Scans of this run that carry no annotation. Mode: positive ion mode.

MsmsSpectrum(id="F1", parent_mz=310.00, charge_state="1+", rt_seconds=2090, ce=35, x=np.array([243.80, 264.77, 268.72, 281.69, 289.77, 291.75, 292.75, 308.27]), h=np.array([7, 4, 10, 5, 4, 100, 45, 22]))

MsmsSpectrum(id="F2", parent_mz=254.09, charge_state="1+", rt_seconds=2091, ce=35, x=np.array([205.98]), h=np.array([100]))

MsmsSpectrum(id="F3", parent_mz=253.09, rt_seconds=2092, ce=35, x=np.array([252.72]), h=np.array([100]))

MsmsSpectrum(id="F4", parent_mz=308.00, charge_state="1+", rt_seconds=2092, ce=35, x=np.array([244.78, 271.74, 272.75, 289.79, 290.78, 292.09]), h=np.array([4, 6, 22, 100, 26, 6]))

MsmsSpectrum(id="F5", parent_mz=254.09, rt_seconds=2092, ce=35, x=np.array([233.14]), h=np.array([100]))

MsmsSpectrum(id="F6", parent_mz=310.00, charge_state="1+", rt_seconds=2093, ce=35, x=np.array([212.83, 233.85, 263.32, 281.70, 286.29, 289.82, 292.82, 306.80]), h=np.array([8, 5, 13, 21, 8, 13, 100, 20]))

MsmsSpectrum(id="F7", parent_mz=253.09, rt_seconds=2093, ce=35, x=np.array([234.74]), h=np.array([100]))

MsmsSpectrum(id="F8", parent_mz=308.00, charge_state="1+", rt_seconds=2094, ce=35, x=np.array([243.80, 248.88, 254.31, 256.81, 265.85, 271.90, 279.75, 289.68, 290.76]), h=np.array([9, 8, 9, 10, 49, 18, 64, 100, 35]))

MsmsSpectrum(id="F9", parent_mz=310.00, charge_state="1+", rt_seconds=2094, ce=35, x=np.array([249.84, 289.05, 291.89, 292.82]), h=np.array([11, 16, 100, 60]))

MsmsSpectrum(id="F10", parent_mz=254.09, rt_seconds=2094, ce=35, x=np.array([205.81, 253.70]), h=np.array([1, 100]))

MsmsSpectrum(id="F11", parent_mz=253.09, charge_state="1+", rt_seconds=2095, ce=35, x=np.array([252.70]), h=np.array([100]))

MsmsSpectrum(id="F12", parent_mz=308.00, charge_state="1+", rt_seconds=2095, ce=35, x=np.array([171.07, 279.88, 291.18]), h=np.array([22, 100, 40]))

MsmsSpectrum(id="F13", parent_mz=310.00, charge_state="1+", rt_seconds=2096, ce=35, x=np.array([111.84, 170.96, 248.76, 267.77, 281.84, 291.80, 300.72]), h=np.array([5, 7, 27, 10, 10, 100, 22]))

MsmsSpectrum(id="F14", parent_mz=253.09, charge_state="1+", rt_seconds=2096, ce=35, x=np.array([110.86, 205.77, 233.40, 235.79, 236.68]), h=np.array([3, 6, 9, 100, 24]))

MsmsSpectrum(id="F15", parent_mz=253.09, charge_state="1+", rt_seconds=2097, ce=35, x=np.array([235.94, 252.69]), h=np.array([1, 100]))

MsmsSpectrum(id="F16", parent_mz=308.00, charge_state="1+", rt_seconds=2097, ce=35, x=np.array([262.97, 266.25, 266.91, 271.95, 292.92]), h=np.array([14, 62, 100, 34, 15]))

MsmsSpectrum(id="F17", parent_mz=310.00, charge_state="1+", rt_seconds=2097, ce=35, x=np.array([249.79, 251.77, 263.75, 264.84, 281.81, 282.69, 292.84]), h=np.array([35, 5, 73, 11, 7, 9, 100]))

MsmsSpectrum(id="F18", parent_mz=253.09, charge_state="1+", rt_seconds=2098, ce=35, x=np.array([195.77, 205.75, 225.46, 235.78, 236.64, 245.49]), h=np.array([5, 11, 11, 100, 24, 15]))

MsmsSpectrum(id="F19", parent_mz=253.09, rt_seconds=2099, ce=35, x=np.array([252.65]), h=np.array([100]))

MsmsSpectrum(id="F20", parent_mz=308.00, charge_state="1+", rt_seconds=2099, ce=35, x=np.array([198.90, 248.96, 289.18, 289.83, 290.70]), h=np.array([28, 9, 38, 100, 100]))

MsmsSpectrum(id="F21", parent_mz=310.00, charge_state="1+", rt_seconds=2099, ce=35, x=np.array([96.86, 265.81, 268.93, 281.74, 282.84, 291.78]), h=np.array([3, 5, 7, 34, 9, 100]))

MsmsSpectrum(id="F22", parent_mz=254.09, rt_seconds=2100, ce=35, x=np.array([195.92, 205.82, 220.81, 236.75, 241.30, 245.89]), h=np.array([25, 38, 10, 100, 39, 58]))

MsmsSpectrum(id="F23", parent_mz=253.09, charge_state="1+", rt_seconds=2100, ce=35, x=np.array([234.85, 252.70]), h=np.array([1, 100]))

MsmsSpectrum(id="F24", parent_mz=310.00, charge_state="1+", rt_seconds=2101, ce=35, x=np.array([235.79, 263.80, 281.89, 291.78]), h=np.array([6, 28, 46, 100]))

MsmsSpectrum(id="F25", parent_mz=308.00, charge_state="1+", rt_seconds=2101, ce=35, x=np.array([287.75, 289.72]), h=np.array([16, 100]))

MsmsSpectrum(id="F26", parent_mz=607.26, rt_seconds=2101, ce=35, x=np.array([606.89]), h=np.array([100]))

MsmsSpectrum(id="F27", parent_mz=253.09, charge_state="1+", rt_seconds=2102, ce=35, x=np.array([122.97, 235.83, 252.69]), h=np.array([1, 1, 100]))

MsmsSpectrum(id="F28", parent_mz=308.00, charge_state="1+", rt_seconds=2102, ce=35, x=np.array([234.92, 272.85, 279.80, 289.77, 304.93]), h=np.array([10, 8, 5, 100, 5]))

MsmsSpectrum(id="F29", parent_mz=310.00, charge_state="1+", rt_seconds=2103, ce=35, x=np.array([291.75, 292.74]), h=np.array([100, 25]))

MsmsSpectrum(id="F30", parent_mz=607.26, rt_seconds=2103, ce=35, x=np.array([606.88]), h=np.array([100]))

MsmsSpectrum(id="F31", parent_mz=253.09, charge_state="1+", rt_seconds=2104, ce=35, x=np.array([252.66]), h=np.array([100]))

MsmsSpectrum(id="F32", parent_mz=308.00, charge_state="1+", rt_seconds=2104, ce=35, x=np.array([235.11, 265.28, 272.15, 281.77]), h=np.array([24, 53, 100, 13]))

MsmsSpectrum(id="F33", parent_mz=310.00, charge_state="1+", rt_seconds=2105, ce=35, x=np.array([147.90, 265.77, 278.99, 286.93, 289.24, 289.91, 291.86, 292.75]), h=np.array([5, 7, 16, 29, 11, 7, 100, 89]))

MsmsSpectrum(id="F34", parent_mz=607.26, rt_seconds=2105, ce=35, x=np.array([606.92]), h=np.array([100]))

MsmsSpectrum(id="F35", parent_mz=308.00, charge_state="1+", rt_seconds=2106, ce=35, x=np.array([270.85, 279.75, 280.81, 290.69]), h=np.array([16, 74, 10, 100]))

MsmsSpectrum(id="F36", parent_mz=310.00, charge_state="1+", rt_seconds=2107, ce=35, x=np.array([274.99, 281.35, 291.76, 292.81]), h=np.array([25, 8, 100, 79]))

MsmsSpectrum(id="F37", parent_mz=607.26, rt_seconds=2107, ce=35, x=np.array([606.84]), h=np.array([100]))

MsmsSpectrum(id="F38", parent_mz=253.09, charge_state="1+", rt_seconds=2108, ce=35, x=np.array([182.85, 216.19, 234.75]), h=np.array([20, 4, 100]))

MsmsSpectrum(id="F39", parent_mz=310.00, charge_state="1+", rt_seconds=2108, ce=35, x=np.array([273.72, 274.87, 282.77, 290.85, 291.71, 292.68, 298.27, 301.16]), h=np.array([33, 30, 25, 41, 78, 96, 52, 100]))

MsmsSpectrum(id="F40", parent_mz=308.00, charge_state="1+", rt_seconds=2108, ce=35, x=np.array([205.94, 229.94, 264.78, 265.73, 266.72, 281.69, 289.75, 290.70]), h=np.array([9, 3, 3, 5, 4, 7, 100, 68]))

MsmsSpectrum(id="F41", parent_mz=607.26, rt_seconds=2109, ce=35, x=np.array([606.93]), h=np.array([100]))

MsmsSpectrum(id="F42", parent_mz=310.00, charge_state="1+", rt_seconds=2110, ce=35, x=np.array([215.85, 248.84, 263.93, 268.70, 279.71, 291.71, 300.02]), h=np.array([22, 14, 39, 45, 11, 100, 7]))

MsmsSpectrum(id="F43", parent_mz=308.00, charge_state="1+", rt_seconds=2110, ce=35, x=np.array([214.19, 230.90, 265.23, 286.96, 289.16, 289.88]), h=np.array([9, 5, 6, 42, 65, 100]))

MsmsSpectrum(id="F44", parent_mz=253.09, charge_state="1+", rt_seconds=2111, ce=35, x=np.array([234.81, 244.30]), h=np.array([100, 21]))

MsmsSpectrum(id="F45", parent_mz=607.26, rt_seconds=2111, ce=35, x=np.array([606.91]), h=np.array([100]))

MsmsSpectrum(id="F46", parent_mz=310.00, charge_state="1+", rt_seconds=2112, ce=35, x=np.array([109.91, 263.85, 264.84, 268.83, 282.75, 289.18, 290.73]), h=np.array([32, 86, 84, 33, 21, 100, 74]))

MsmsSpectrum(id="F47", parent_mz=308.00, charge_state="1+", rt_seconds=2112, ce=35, x=np.array([168.82, 235.04, 249.83, 272.22, 276.80, 285.08, 289.83]), h=np.array([18, 7, 9, 70, 21, 11, 100]))

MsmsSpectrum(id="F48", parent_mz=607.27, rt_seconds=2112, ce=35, x=np.array([606.90]), h=np.array([100]))

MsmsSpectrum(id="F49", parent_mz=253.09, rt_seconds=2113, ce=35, x=np.array([236.85, 252.70]), h=np.array([1, 100]))

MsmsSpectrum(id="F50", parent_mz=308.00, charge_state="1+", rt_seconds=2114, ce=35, x=np.array([254.88, 265.86, 266.72]), h=np.array([92, 70, 100]))

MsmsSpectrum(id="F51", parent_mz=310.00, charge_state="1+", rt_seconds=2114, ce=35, x=np.array([183.83, 249.27, 251.88, 281.72, 291.10, 291.93, 292.99, 307.87]), h=np.array([16, 5, 18, 26, 59, 100, 23, 27]))

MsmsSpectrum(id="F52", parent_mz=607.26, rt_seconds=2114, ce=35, x=np.array([607.00]), h=np.array([100]))

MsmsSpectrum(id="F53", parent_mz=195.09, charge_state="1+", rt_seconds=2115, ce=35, x=np.array([194.58]), h=np.array([100]))

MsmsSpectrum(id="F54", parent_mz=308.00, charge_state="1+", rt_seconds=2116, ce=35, x=np.array([168.85, 266.93, 272.22, 272.93, 288.72]), h=np.array([48, 100, 10, 15, 40]))

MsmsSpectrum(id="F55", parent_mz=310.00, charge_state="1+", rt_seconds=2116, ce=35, x=np.array([183.88, 211.86, 251.83, 268.82, 273.98, 277.70, 283.76, 304.91]), h=np.array([61, 95, 89, 67, 83, 50, 100, 50]))

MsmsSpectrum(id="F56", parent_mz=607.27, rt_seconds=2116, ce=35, x=np.array([606.90]), h=np.array([100]))

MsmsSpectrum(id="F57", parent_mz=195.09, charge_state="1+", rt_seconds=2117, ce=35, x=np.array([194.57, 195.58]), h=np.array([100, 12]))

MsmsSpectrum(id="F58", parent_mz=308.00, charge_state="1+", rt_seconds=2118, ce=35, x=np.array([261.02, 281.17, 289.77, 293.37]), h=np.array([12, 18, 100, 20]))

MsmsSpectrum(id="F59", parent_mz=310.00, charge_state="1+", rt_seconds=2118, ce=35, x=np.array([234.89, 250.95, 263.73, 264.86, 268.23, 273.74, 289.08, 291.72, 292.70]), h=np.array([5, 8, 22, 22, 4, 6, 19, 100, 53]))

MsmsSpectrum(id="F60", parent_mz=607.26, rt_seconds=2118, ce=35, x=np.array([606.90]), h=np.array([100]))

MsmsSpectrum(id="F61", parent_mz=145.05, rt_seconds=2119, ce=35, x=np.array([144.50, 145.49]), h=np.array([100, 3]))

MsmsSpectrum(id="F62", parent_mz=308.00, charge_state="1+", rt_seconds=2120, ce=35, x=np.array([249.72, 272.34, 289.71, 290.73]), h=np.array([7, 7, 79, 100]))

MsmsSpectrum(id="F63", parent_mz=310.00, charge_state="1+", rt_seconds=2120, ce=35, x=np.array([132.16, 203.80, 251.85, 252.74, 268.29, 274.69, 291.15, 291.80, 292.81]), h=np.array([6, 5, 13, 9, 16, 11, 7, 100, 33]))

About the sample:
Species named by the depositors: Solanum lycopersicum
MS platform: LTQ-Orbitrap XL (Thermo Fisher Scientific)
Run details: tissue: fruit; dev stage: stage 4 fruit; organism: Solanum lycopersicum; ecotype: Micro-Tom; cultivar: Micro-Tom
Data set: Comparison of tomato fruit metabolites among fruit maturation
